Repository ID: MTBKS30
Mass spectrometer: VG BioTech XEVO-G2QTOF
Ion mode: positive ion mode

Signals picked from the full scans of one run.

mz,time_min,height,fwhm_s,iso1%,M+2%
468.908,0.76,4.9e2,1,-,-
95.060,0.76,3.8e2,2,-,-
387.928,0.76,3.2e2,1,-,-
386.918,0.76,5.8e2,1,-,-
265.930,0.76,5.3e2,2,-,-
312.914,0.76,4.2e2,1,-,-
536.899,0.76,3.3e2,1,-,-
130.965,0.76,3.3e2,2,-,-
84.960,0.77,6.5e2,2,-,-
149.952,0.77,6.1e2,3,-,-
231.915,0.77,3.5e2,1,-,-
512.884,0.77,3.3e2,1,-,-
612.886,0.77,7.0e2,1,-,-
228.967,0.77,5.0e2,1,-,-
528.896,0.77,4.5e2,0,-,-
614.883,0.77,4.5e2,1,-,-
657.864,0.77,3.6e2,1,-,-
540.887,0.77,3.5e2,2,-,-
656.849,0.77,4.2e2,1,-,-
254.944,0.77,3.7e2,2,-,-
239.965,0.77,5.3e2,2,-,-
426.900,0.77,4.7e2,2,-,-
203.918,0.77,4.2e2,1,-,-
299.889,0.77,3.8e2,1,-,-
242.918,0.77,3.2e2,1,-,-
158.962,0.77,3.2e2,1,-,-
129.138,0.78,6.0e2,1,-,-
141.957,0.78,4.8e2,1,-,-
239.969,0.78,4.7e2,0,-,-
354.928,0.78,3.8e2,1,-,-
266.923,0.78,4.1e2,1,-,-
436.845,0.78,4.4e2,1,37,-
329.063,0.78,3.8e2,1,-,-
324.860,0.79,6.3e2,2,-,-
331.063,0.79,3.3e2,1,-,-
336.847,0.79,7.8e2,1,-,-
602.774,0.79,6.5e2,1,-,-
688.731,0.79,3.1e2,1,-,-
324.864,0.79,8.4e2,1,-,-
604.775,0.79,6.8e2,1,-,-
772.689,0.79,3.3e2,1,-,-
492.787,0.79,5.8e2,1,-,-
686.738,0.79,3.3e2,1,-,-
323.869,0.79,6.4e2,1,-,-
338.843,0.79,3.7e2,1,-,-
1160.484,0.79,3.2e2,1,-,-
740.667,0.80,7.6e2,1,-,-
826.631,0.80,4.4e2,1,-,-
1078.518,0.80,4.3e2,1,-,-
992.551,0.80,4.2e2,1,-,-
237.904,0.80,4.1e2,1,-,-
489.778,0.80,3.4e2,1,-,-
574.748,0.80,6.6e2,1,-,-
742.671,0.80,6.0e2,1,33,49
994.558,0.80,5.7e2,1,-,-
908.601,0.80,5.4e2,1,35,-
824.638,0.80,5.0e2,1,-,-
1162.471,0.80,3.7e2,1,51,-
936.570,0.80,3.6e2,1,-,-
1104.510,0.80,3.2e2,1,-,-
462.759,0.80,6.2e2,1,-,-
1062.513,0.80,5.1e2,1,-,-
1021.532,0.80,4.5e2,1,-,-
978.549,0.80,3.5e2,1,-,-
1064.515,0.80,3.3e2,1,-,-
992.565,0.80,4.5e2,1,-,-
1076.505,0.80,3.4e2,1,-,-
1230.440,0.80,3.2e2,1,102,-
545.732,0.81,6.4e2,1,-,-
1172.438,0.81,4.1e2,1,-,-
189.162,0.81,3.8e2,1,-,-
1063.514,0.81,3.6e2,1,-,-
526.756,0.81,4.8e2,1,-,-
1440.322,0.81,4.2e2,1,-,-
1091.490,0.81,6.3e2,1,-,-
979.544,0.81,4.0e2,1,53,-
964.043,0.81,3.6e2,1,-,-
1256.423,0.81,3.1e2,1,-,-
1089.983,0.81,5.5e2,2,-,-
795.620,0.81,4.3e2,1,-,-
1216.931,0.81,4.3e2,1,-,-
1356.358,0.81,3.7e2,1,109,65
1261.402,0.81,3.4e2,1,-,-
1172.416,0.81,3.1e2,1,-,-
1469.329,0.81,5.2e2,1,-,-
1299.887,0.81,3.1e2,1,-,-
920.560,0.82,7.5e2,2,-,-
1006.545,0.82,6.5e2,1,-,-
1382.342,0.82,5.3e2,1,124,-
1173.935,0.82,4.7e2,1,106,-
1388.350,0.82,4.3e2,1,-,-
274.876,0.82,3.6e2,1,-,-
1174.953,0.82,3.6e2,1,-,-
1470.310,0.82,7.5e2,2,36,-
1007.536,0.82,7.2e2,1,-,-
1006.027,0.82,4.8e2,2,-,-
965.036,0.82,4.7e2,1,93,-
1258.902,0.82,4.6e2,2,150,-
714.642,0.82,4.0e2,1,-,-
1172.461,0.82,4.0e2,1,-,-
